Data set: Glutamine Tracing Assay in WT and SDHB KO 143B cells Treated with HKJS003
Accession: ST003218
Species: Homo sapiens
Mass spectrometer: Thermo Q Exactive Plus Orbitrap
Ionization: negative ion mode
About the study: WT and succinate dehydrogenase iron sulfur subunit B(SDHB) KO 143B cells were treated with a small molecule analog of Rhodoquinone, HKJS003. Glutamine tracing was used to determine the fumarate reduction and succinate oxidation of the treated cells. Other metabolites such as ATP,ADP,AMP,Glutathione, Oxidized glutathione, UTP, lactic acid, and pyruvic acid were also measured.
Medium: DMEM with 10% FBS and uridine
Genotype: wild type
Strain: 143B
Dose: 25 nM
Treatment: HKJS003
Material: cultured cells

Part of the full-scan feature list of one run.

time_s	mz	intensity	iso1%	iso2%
965	151.050	3.6e5	-	-
965	108.056	3.5e5	-	-
965	132.019	3.5e5	-	-
965	135.019	3.3e5	-	-
965	158.035	3.2e5	-	-
965	104.024	3.2e5	-	-
965	200.057	3.1e5	-	-
965	137.046	3.0e5	-	-
965	84.019	2.9e5	-	-
965	135.067	2.8e5	-	-
965	127.050	2.8e5	-	-
965	115.014	2.8e5	-	-
965	177.041	2.7e5	-	-
965	162.030	2.6e5	-	-
965	196.062	2.5e5	-	-
965	154.061	2.5e5	-	-
965	176.057	2.5e5	-	-
965	203.057	2.4e5	-	-
965	200.094	2.4e5	-	-
965	217.073	2.4e5	-	-
965	123.030	2.3e5	-	-
965	164.082	2.2e5	-	-
965	165.077	2.2e5	-	-
965	190.062	2.1e5	-	-
965	97.003	2.1e5	-	-
965	155.045	2.1e5	-	-
965	79.029	2.1e5	-	-
965	119.035	2.0e5	-	-
965	180.077	1.9e5	-	-
965	170.046	1.9e5	-	-
965	207.088	1.9e5	-	-
965	168.041	1.9e5	-	-
965	219.088	1.8e5	-	-
965	255.100	1.8e5	-	-
965	182.056	1.7e5	-	-
965	147.055	1.7e5	-	-
965	149.054	1.7e5	-	-
965	189.041	1.7e5	-	-
965	220.084	1.7e5	-	-
965	132.031	1.5e5	-	-
